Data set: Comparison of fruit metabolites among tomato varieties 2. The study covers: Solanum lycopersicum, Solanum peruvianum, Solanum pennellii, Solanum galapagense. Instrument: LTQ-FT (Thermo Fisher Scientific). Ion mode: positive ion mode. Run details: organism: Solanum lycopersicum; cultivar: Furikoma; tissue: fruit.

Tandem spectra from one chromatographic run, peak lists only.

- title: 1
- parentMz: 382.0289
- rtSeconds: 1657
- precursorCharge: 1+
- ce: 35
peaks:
313.924 (100)
END

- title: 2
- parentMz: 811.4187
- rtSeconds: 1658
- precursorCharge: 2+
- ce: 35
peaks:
666.398 (11)
679.852 (5)
680.478 (34)
681.423 (2)
722.743 (8)
723.405 (3)
728.449 (3)
736.978 (100)
788.452 (13)
793.810 (10)
802.154 (3)
1065.573 (3)
1066.543 (4)
1067.525 (2)
1164.555 (6)
1165.514 (12)
1166.546 (5)
1221.513 (3)
1222.528 (5)
END

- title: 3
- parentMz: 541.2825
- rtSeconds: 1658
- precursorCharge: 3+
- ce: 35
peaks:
491.323 (13)
497.904 (4)
509.719 (8)
525.657 (7)
679.976 (5)
736.515 (100)
737.417 (2)
END

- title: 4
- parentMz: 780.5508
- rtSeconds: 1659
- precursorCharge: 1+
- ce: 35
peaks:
338.895 (13)
394.401 (14)
441.498 (9)
454.438 (16)
500.201 (25)
502.402 (14)
518.379 (5)
520.255 (24)
542.243 (28)
550.595 (15)
563.329 (12)
618.296 (23)
626.880 (12)
659.267 (19)
697.467 (38)
698.299 (57)
705.373 (100)
736.391 (13)
744.630 (40)
757.352 (18)
762.216 (41)
762.934 (43)
END

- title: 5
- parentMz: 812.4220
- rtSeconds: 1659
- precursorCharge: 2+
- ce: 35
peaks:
666.732 (13)
667.485 (8)
680.557 (41)
681.322 (42)
681.969 (9)
723.101 (7)
724.013 (14)
728.932 (7)
737.064 (56)
737.854 (100)
738.507 (18)
789.490 (28)
794.676 (16)
802.925 (4)
1066.454 (5)
1067.461 (6)
1068.452 (5)
1165.529 (11)
1166.514 (13)
1167.528 (13)
1223.534 (6)
1224.529 (6)
END

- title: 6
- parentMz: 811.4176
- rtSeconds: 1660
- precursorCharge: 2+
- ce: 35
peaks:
308.259 (3)
666.207 (11)
666.861 (6)
680.238 (55)
680.988 (13)
722.737 (13)
723.488 (9)
728.025 (4)
736.727 (100)
737.424 (39)
788.305 (18)
789.086 (11)
793.157 (4)
793.795 (8)
802.110 (6)
995.480 (4)
1065.363 (5)
1066.471 (8)
1164.460 (9)
1165.504 (21)
1166.544 (6)
1222.454 (9)
END

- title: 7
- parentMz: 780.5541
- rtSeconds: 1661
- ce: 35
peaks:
349.856 (8)
396.351 (9)
500.476 (10)
502.105 (18)
522.276 (7)
536.101 (6)
554.298 (15)
597.636 (12)
609.028 (12)
652.399 (12)
669.515 (6)
676.626 (23)
680.281 (7)
682.572 (15)
688.621 (24)
697.257 (16)
705.430 (17)
708.612 (10)
726.145 (8)
730.090 (25)
762.548 (100)
766.686 (11)
END

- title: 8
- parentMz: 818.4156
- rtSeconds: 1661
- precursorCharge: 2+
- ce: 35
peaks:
472.281 (11)
571.347 (5)
665.839 (12)
666.461 (6)
680.013 (60)
687.991 (15)
722.616 (14)
736.528 (65)
744.531 (12)
778.071 (40)
786.600 (100)
796.212 (6)
801.000 (22)
808.314 (5)
994.504 (12)
1065.440 (16)
1164.455 (41)
1165.604 (16)
1221.584 (14)
1222.717 (6)
1358.558 (8)
1359.561 (6)
END

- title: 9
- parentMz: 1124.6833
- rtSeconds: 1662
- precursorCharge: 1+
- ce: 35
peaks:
864.552 (2)
995.624 (6)
1038.599 (3)
1066.569 (100)
1067.559 (3)
1096.741 (4)
1106.602 (26)
END

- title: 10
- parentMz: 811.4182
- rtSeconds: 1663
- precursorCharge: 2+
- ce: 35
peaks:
666.206 (12)
666.962 (4)
680.209 (58)
681.036 (15)
722.757 (11)
723.578 (4)
728.208 (8)
736.749 (100)
737.485 (32)
788.356 (21)
789.220 (8)
793.655 (8)
802.063 (5)
995.418 (5)
1065.394 (4)
1066.484 (8)
1164.542 (9)
1165.500 (17)
1166.544 (5)
1221.728 (6)
1222.587 (8)
1223.517 (3)
END

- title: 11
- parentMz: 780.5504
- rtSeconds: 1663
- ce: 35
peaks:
334.813 (20)
397.037 (30)
500.448 (19)
512.989 (14)
520.443 (26)
545.338 (29)
548.170 (36)
597.685 (19)
633.345 (15)
662.142 (13)
664.267 (16)
682.085 (13)
697.473 (100)
705.526 (43)
718.179 (18)
722.597 (18)
723.884 (14)
733.150 (14)
733.847 (24)
747.875 (28)
762.130 (27)
763.504 (35)
END

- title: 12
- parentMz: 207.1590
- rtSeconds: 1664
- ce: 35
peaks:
89.121 (22)
101.095 (2)
133.053 (57)
145.122 (34)
151.134 (100)
189.109 (6)
191.125 (3)
END

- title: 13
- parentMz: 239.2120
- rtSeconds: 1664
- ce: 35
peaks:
81.110 (9)
88.076 (2)
102.090 (6)
105.080 (21)
113.138 (4)
120.987 (8)
165.024 (4)
181.998 (12)
183.062 (4)
193.078 (7)
193.931 (2)
195.220 (2)
196.837 (5)
202.065 (8)
203.954 (2)
207.136 (9)
210.159 (8)
211.244 (27)
221.076 (100)
221.968 (6)
222.971 (7)
END

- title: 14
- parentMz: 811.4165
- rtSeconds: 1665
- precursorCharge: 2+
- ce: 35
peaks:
308.213 (4)
666.261 (10)
666.936 (4)
680.280 (49)
680.900 (16)
681.554 (4)
722.920 (13)
728.196 (7)
736.816 (100)
737.557 (27)
788.593 (22)
793.332 (5)
793.982 (4)
801.927 (3)
995.442 (3)
1065.426 (6)
1066.567 (7)
1164.533 (9)
1165.539 (19)
1166.630 (5)
1222.497 (8)
1223.670 (3)
END

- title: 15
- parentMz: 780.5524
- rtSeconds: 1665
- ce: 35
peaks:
440.011 (28)
483.445 (22)
500.322 (87)
502.463 (28)
518.127 (81)
520.438 (36)
548.351 (53)
569.122 (22)
600.047 (41)
617.828 (56)
619.858 (41)
676.106 (20)
697.760 (74)
705.371 (50)
722.697 (24)
724.976 (33)
735.533 (19)
745.221 (49)
751.548 (42)
760.152 (42)
762.151 (100)
763.300 (21)
END

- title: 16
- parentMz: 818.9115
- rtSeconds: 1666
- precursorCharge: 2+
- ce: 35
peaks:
472.393 (8)
571.332 (8)
665.912 (13)
680.122 (54)
722.659 (11)
736.527 (73)
737.503 (10)
744.562 (18)
777.898 (32)
778.580 (16)
786.668 (100)
787.624 (9)
801.006 (19)
802.087 (8)
994.528 (8)
1065.373 (13)
1066.421 (9)
1164.488 (39)
1165.529 (19)
1221.375 (12)
1222.458 (8)
1358.601 (8)
END

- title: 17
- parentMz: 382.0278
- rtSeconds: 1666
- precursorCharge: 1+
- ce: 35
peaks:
313.912 (100)
END

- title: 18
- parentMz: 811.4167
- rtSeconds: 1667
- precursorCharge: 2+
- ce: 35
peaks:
666.304 (15)
667.048 (4)
680.249 (52)
680.964 (15)
722.891 (13)
723.567 (4)
727.715 (6)
728.684 (5)
736.771 (100)
737.409 (33)
738.042 (3)
788.517 (19)
793.502 (7)
794.173 (3)
801.844 (3)
995.527 (5)
1065.443 (3)
1066.368 (9)
1164.512 (8)
1165.536 (17)
1166.646 (5)
1222.502 (10)
END

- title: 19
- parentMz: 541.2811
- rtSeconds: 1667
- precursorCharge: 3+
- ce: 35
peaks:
491.344 (12)
509.698 (6)
525.762 (5)
679.751 (3)
680.478 (2)
736.532 (100)
737.417 (5)
END

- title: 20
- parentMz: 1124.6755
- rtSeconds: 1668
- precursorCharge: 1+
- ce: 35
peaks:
864.497 (2)
995.688 (7)
1038.684 (3)
1065.661 (10)
1066.583 (100)
1067.625 (3)
1096.627 (4)
1106.583 (24)
END

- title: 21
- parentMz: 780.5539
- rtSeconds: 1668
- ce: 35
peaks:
302.368 (24)
332.655 (29)
430.354 (25)
434.496 (16)
500.257 (64)
502.197 (73)
518.438 (30)
519.983 (23)
563.939 (23)
608.606 (49)
612.411 (21)
618.178 (29)
680.590 (56)
681.380 (42)
686.311 (100)
697.317 (60)
702.407 (20)
722.830 (21)
744.079 (59)
748.471 (23)
752.853 (54)
762.372 (65)
END

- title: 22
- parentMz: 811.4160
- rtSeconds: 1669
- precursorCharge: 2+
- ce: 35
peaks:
666.141 (11)
679.781 (11)
680.479 (42)
681.397 (3)
722.796 (11)
723.784 (3)
727.858 (4)
728.688 (3)
736.911 (100)
737.879 (6)
788.514 (15)
793.580 (11)
801.919 (4)
995.452 (4)
1065.506 (3)
1066.432 (6)
1164.633 (8)
1165.573 (18)
1166.452 (6)
1221.613 (3)
1222.525 (6)
1223.637 (3)
END

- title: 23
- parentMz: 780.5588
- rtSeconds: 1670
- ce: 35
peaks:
242.939 (29)
291.355 (20)
404.493 (18)
481.382 (19)
500.332 (91)
502.115 (100)
518.476 (25)
520.724 (35)
539.094 (24)
555.179 (21)
587.204 (39)
597.247 (18)
600.262 (40)
666.681 (22)
669.172 (30)
682.211 (46)
697.361 (92)
703.165 (31)
717.822 (18)
718.814 (21)
735.568 (28)
762.007 (15)
END

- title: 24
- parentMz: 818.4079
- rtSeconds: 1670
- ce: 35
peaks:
455.122 (5)
472.218 (7)
571.320 (5)
642.264 (5)
666.036 (18)
679.962 (52)
687.866 (6)
722.770 (11)
727.572 (4)
730.277 (3)
735.762 (5)
736.628 (61)
744.300 (11)
744.956 (4)
764.110 (5)
777.251 (6)
777.856 (24)
778.462 (17)
786.578 (100)
800.644 (7)
801.465 (10)
808.388 (5)
END

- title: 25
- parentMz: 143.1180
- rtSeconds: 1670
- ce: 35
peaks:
71.079 (5)
97.049 (9)
102.106 (32)
107.119 (4)
115.060 (3)
120.117 (4)
125.014 (100)
126.143 (2)
131.104 (8)
134.085 (9)
END

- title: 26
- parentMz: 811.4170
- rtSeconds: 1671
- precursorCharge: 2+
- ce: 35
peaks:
666.256 (12)
667.054 (3)
680.223 (51)
681.013 (16)
722.768 (13)
723.489 (4)
728.010 (5)
736.763 (100)
737.463 (37)
788.358 (12)
789.033 (9)
793.599 (14)
801.917 (4)
802.535 (3)
1065.412 (4)
1066.403 (8)
1164.623 (11)
1165.574 (17)
1166.520 (4)
1221.588 (3)
1222.517 (9)
1223.521 (3)
END

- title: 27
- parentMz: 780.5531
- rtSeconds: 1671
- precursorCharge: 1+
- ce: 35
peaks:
371.009 (34)
500.250 (22)
502.540 (94)
520.302 (77)
525.174 (100)
574.146 (28)
596.360 (30)
617.776 (30)
626.368 (45)
663.568 (38)
668.675 (32)
680.640 (36)
681.414 (23)
683.508 (68)
697.454 (56)
698.600 (76)
700.404 (22)
707.451 (23)
721.364 (25)
745.415 (28)
762.205 (93)
762.916 (56)
END

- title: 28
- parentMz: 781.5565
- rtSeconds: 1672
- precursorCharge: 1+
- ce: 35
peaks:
433.075 (10)
455.969 (5)
495.981 (10)
500.359 (18)
501.315 (5)
521.470 (3)
596.274 (18)
611.160 (11)
618.799 (4)
632.600 (7)
639.125 (12)
687.923 (3)
691.122 (19)
693.954 (13)
698.473 (29)
701.104 (36)
712.910 (4)
721.909 (22)
735.111 (12)
738.409 (22)
753.394 (14)
763.071 (100)
END

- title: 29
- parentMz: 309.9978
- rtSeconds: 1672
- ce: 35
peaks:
174.955 (2)
177.046 (5)
180.025 (2)
201.953 (7)
203.920 (13)
208.129 (4)
209.114 (6)
211.097 (3)
244.021 (24)
245.247 (6)
246.050 (47)
247.135 (7)
267.884 (35)
281.967 (100)
END

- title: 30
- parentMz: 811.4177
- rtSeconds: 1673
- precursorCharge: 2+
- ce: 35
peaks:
666.139 (13)
666.940 (3)
680.415 (65)
681.398 (3)
723.100 (10)
728.099 (7)
736.450 (19)
737.168 (100)
788.374 (19)
789.069 (7)
793.592 (10)
794.495 (3)
801.997 (3)
995.396 (3)
1065.513 (4)
1066.393 (7)
1067.457 (3)
1164.575 (9)
1165.482 (18)
1166.462 (9)
1221.563 (4)
1222.506 (7)
END

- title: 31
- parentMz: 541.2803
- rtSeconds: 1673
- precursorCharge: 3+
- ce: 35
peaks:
491.398 (14)
497.897 (4)
509.707 (9)
525.696 (6)
679.805 (2)
736.508 (100)
END

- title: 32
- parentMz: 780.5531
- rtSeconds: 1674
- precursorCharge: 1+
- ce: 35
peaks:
241.276 (11)
379.187 (31)
436.411 (14)
500.195 (40)
502.572 (60)
520.427 (52)
524.342 (13)
532.363 (16)
598.607 (13)
608.670 (19)
645.168 (12)
646.427 (13)
659.129 (29)
663.115 (14)
697.400 (100)
698.364 (16)
736.234 (34)
760.451 (17)
762.132 (13)
762.748 (14)
763.514 (29)
764.459 (21)
END

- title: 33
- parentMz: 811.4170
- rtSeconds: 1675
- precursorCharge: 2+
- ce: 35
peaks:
308.158 (4)
666.226 (14)
667.010 (6)
671.667 (4)
679.838 (10)
680.479 (52)
722.768 (14)
723.491 (6)
728.124 (8)
736.757 (100)
737.412 (29)
738.028 (4)
788.439 (17)
789.300 (4)
793.662 (10)
802.022 (5)
1065.534 (6)
1066.476 (6)
1164.650 (9)
1165.588 (19)
1166.544 (4)
1222.531 (8)
END

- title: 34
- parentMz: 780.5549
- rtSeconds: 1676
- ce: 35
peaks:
392.956 (9)
411.164 (12)
483.293 (12)
500.375 (11)
502.107 (100)
518.382 (26)
520.432 (15)
567.960 (8)
597.462 (22)
599.277 (10)
618.460 (28)
620.406 (18)
635.882 (19)
680.384 (14)
697.501 (45)
704.590 (20)
725.823 (19)
728.753 (18)
741.803 (22)
744.061 (14)
762.381 (40)
763.447 (15)
END

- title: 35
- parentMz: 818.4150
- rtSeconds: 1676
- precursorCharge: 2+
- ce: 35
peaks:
472.322 (10)
571.275 (4)
665.951 (21)
680.032 (48)
687.816 (10)
722.538 (11)
736.443 (52)
744.241 (16)
745.061 (7)
769.321 (4)
778.000 (51)
786.596 (100)
801.064 (25)
808.384 (6)
994.426 (12)
1065.444 (17)
1066.462 (8)
1164.453 (37)
1165.521 (19)
1221.595 (12)
1222.658 (5)
1358.561 (9)
END

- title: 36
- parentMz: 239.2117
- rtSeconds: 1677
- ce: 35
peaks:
89.104 (10)
98.890 (12)
105.142 (8)
123.121 (11)
131.133 (13)
133.085 (37)
143.128 (12)
167.912 (8)
169.084 (40)
171.123 (6)
174.954 (7)
178.980 (26)
194.011 (18)
195.124 (7)
197.009 (16)
199.011 (14)
202.955 (86)
209.963 (7)
219.041 (8)
221.161 (100)
223.149 (10)
225.207 (28)
END

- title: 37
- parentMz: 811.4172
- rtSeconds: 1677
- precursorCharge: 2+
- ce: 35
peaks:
308.313 (3)
666.347 (16)
680.236 (51)
681.006 (14)
723.006 (13)
727.981 (7)
736.753 (100)
737.469 (27)
788.528 (18)
793.369 (6)
794.016 (5)
801.874 (3)
994.587 (3)
995.370 (4)
1065.441 (5)
1066.585 (9)
1164.582 (7)
1165.562 (19)
1166.510 (5)
1221.447 (3)
1222.436 (8)
1223.518 (4)
END

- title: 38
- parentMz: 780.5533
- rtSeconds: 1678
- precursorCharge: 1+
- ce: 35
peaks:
307.212 (21)
379.255 (20)
485.085 (39)
491.831 (45)
500.363 (43)
502.413 (88)
518.218 (19)
520.682 (22)
530.422 (25)
556.311 (26)
565.946 (22)
572.390 (30)
582.502 (32)
618.238 (18)
639.553 (26)
641.206 (32)
697.481 (100)
736.461 (17)
743.997 (43)
745.993 (26)
762.570 (51)
764.445 (27)
END

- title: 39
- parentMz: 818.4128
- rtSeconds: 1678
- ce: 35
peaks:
455.248 (5)
472.265 (5)
571.335 (4)
642.359 (7)
665.905 (19)
680.000 (67)
681.090 (4)
687.518 (5)
688.419 (5)
722.575 (20)
727.645 (5)
736.535 (78)
744.432 (16)
764.221 (4)
777.435 (6)
778.164 (43)
780.441 (4)
786.612 (100)
796.086 (4)
801.139 (18)
801.992 (6)
808.498 (9)
END

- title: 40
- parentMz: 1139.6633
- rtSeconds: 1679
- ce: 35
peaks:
1010.453 (5)
1053.532 (3)
1081.537 (100)
1082.580 (4)
1111.620 (3)
1121.568 (40)
END

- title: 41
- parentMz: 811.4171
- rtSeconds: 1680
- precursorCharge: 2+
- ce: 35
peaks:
308.255 (3)
666.181 (15)
680.219 (55)
681.004 (17)
722.741 (12)
723.551 (6)
728.177 (7)
728.899 (3)
736.788 (100)
737.490 (33)
788.521 (22)
789.401 (3)
793.624 (13)
802.347 (7)
995.546 (5)
1065.374 (4)
1066.452 (9)
1164.651 (9)
1165.544 (18)
1166.520 (6)
1221.654 (3)
1222.658 (7)
END

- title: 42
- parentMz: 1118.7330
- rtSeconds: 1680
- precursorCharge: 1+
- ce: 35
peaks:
745.512 (100)
951.632 (50)
1074.339 (41)
1100.226 (54)
END

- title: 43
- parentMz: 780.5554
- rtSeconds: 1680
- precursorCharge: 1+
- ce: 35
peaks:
368.696 (10)
396.397 (17)
406.193 (15)
451.267 (14)
452.172 (20)
479.273 (13)
500.403 (21)
502.287 (74)
518.385 (22)
520.473 (35)
568.763 (22)
597.546 (43)
620.398 (22)
647.836 (22)
663.316 (14)
664.391 (8)
666.432 (14)
697.365 (56)
710.006 (48)
717.076 (17)
762.305 (100)
763.589 (11)
END

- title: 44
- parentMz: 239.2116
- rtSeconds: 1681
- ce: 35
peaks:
83.982 (4)
99.986 (9)
130.964 (12)
133.017 (60)
146.954 (2)
162.110 (9)
167.117 (5)
171.083 (5)
191.876 (8)
198.098 (7)
199.765 (4)
203.148 (40)
204.070 (26)
205.221 (8)
207.975 (14)
211.131 (39)
221.016 (100)
END

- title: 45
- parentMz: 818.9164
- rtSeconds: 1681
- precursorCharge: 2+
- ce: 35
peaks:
472.228 (10)
665.946 (16)
679.773 (32)
680.459 (25)
722.308 (8)
736.280 (56)
736.895 (35)
744.234 (12)
745.099 (8)
777.816 (36)
778.552 (27)
786.625 (100)
787.610 (11)
801.173 (20)
802.028 (11)
994.483 (7)
1065.364 (18)
1164.519 (41)
1165.510 (23)
1221.464 (12)
1222.628 (9)
1358.629 (8)
END

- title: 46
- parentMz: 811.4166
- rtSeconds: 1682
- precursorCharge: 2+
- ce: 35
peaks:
308.247 (3)
666.237 (10)
666.952 (4)
680.376 (53)
681.333 (4)
722.782 (11)
723.560 (3)
728.165 (6)
736.944 (100)
737.988 (6)
788.530 (18)
793.749 (10)
802.229 (2)
994.419 (2)
995.437 (3)
1065.415 (3)
1066.503 (7)
1164.606 (8)
1165.564 (14)
1166.565 (6)
1221.712 (3)
1222.531 (6)
END

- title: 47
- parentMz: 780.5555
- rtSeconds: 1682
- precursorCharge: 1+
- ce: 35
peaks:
270.077 (23)
358.354 (21)
453.450 (32)
482.779 (14)
490.338 (19)
500.440 (100)
502.537 (14)
518.480 (81)
520.636 (27)
531.879 (20)
600.017 (20)
680.318 (59)
690.025 (26)
690.629 (20)
697.391 (75)
698.416 (28)
722.482 (16)
743.163 (17)
748.482 (16)
752.739 (57)
762.796 (64)
764.094 (29)
END

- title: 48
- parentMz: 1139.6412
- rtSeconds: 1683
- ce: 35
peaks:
1010.451 (3)
1081.530 (100)
1082.511 (3)
1111.732 (2)
1121.572 (41)
END

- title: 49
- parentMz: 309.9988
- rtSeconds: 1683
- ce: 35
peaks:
174.953 (3)
177.068 (6)
202.007 (10)
204.025 (18)
208.169 (5)
209.175 (5)
210.121 (3)
211.086 (4)
224.939 (3)
239.897 (3)
244.043 (29)
246.095 (53)
247.125 (9)
267.914 (40)
282.008 (100)
END

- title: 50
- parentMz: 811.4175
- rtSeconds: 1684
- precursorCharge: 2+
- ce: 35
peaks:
666.215 (10)
667.038 (3)
680.252 (34)
680.945 (13)
722.948 (14)
728.121 (3)
736.934 (100)
737.931 (3)
788.285 (11)
788.919 (6)
793.662 (7)
794.528 (3)
802.063 (4)
995.462 (3)
1065.414 (3)
1066.527 (5)
1164.538 (7)
1165.538 (17)
1166.595 (3)
1221.709 (4)
1222.538 (6)
1223.567 (3)
END

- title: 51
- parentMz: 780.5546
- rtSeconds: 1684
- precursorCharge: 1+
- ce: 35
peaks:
336.983 (43)
369.234 (17)
449.213 (17)
490.391 (53)
500.451 (24)
501.361 (23)
504.475 (19)
518.525 (100)
580.183 (16)
580.802 (42)
599.322 (33)
600.210 (15)
621.698 (38)
639.323 (14)
650.454 (35)
671.052 (11)
686.921 (13)
696.205 (43)
697.408 (47)
704.097 (41)
744.391 (49)
762.420 (41)
END

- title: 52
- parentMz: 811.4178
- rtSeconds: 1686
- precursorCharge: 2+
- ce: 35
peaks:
666.224 (10)
666.855 (4)
680.388 (69)
681.432 (3)
722.837 (12)
723.510 (5)
728.144 (8)
736.449 (21)
737.049 (100)
737.917 (8)
788.403 (16)
789.243 (6)
793.649 (12)
802.138 (5)
1065.372 (4)
1066.432 (7)
1164.521 (11)
1165.563 (17)
1166.583 (6)
1221.426 (3)
1222.477 (8)
1223.497 (4)
END

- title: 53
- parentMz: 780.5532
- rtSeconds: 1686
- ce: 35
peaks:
321.348 (12)
396.312 (7)
407.720 (6)
442.384 (16)
443.332 (15)
492.760 (14)
500.065 (13)
502.267 (78)
518.629 (25)
520.316 (9)
563.231 (22)
571.055 (11)
597.723 (46)
662.190 (20)
680.426 (4)
697.449 (100)
730.562 (9)
734.190 (15)
742.084 (6)
762.431 (53)
763.196 (14)
END

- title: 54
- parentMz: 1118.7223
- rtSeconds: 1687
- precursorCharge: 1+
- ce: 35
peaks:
536.291 (48)
681.458 (87)
779.271 (100)
END

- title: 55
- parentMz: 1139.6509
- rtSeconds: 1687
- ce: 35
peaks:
1010.566 (4)
1053.487 (4)
1081.558 (100)
1082.541 (3)
1111.600 (3)
1121.554 (40)
END

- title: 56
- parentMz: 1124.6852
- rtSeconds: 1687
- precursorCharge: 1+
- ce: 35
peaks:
995.624 (7)
1038.658 (4)
1065.916 (17)
1066.645 (100)
1067.554 (3)
1096.567 (4)
1106.649 (27)
END

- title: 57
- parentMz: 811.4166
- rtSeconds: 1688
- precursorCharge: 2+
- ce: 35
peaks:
538.300 (2)
666.417 (17)
680.227 (57)
681.013 (16)
722.970 (16)
727.765 (3)
728.669 (5)
736.779 (100)
737.554 (27)
788.533 (21)
793.264 (3)
794.018 (8)
802.022 (4)
994.459 (3)
1065.448 (4)
1066.401 (6)
1164.454 (7)
1165.451 (17)
1166.507 (5)
1221.454 (2)
1222.527 (9)
1223.524 (3)
END

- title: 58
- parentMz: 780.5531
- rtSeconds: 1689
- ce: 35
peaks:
398.410 (18)
441.271 (43)
485.353 (43)
500.446 (86)
518.300 (100)
520.449 (63)
526.302 (28)
558.115 (44)
570.343 (76)
571.977 (44)
618.655 (22)
637.466 (42)
662.572 (33)
676.991 (76)
679.678 (36)
697.291 (54)
720.881 (67)
753.092 (40)
761.911 (58)
762.553 (91)
763.328 (74)
780.543 (21)
END

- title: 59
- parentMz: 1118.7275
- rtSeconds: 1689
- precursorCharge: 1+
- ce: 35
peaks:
1086.454 (100)
END

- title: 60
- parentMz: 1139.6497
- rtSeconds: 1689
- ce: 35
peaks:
1010.542 (4)
1053.501 (4)
1081.531 (100)
1082.433 (4)
1111.554 (3)
1121.606 (35)
END

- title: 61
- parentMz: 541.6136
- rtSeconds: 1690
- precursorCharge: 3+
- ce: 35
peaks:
491.555 (11)
510.061 (7)
525.833 (6)
582.960 (2)
680.315 (3)
736.810 (100)
END

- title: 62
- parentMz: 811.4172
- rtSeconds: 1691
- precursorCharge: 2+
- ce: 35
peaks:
666.198 (11)
666.885 (5)
680.215 (53)
680.978 (16)
722.787 (11)
723.450 (5)
727.681 (3)
728.494 (4)
736.783 (100)
737.471 (33)
788.519 (22)
793.218 (6)
793.967 (9)
802.052 (6)
995.468 (3)
1065.457 (4)
1066.445 (6)
1164.488 (9)
1165.466 (20)
1166.537 (7)
1221.663 (4)
1222.580 (8)
END

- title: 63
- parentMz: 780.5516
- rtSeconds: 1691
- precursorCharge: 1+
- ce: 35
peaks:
353.143 (13)
367.409 (24)
396.919 (12)
420.304 (17)
443.339 (43)
479.337 (27)
482.218 (12)
489.145 (14)
502.553 (51)
518.282 (16)
556.458 (27)
577.403 (12)
595.203 (16)
650.287 (39)
685.122 (12)
690.865 (16)
697.209 (40)
698.445 (14)
735.884 (33)
744.055 (56)
746.212 (21)
762.328 (100)
END
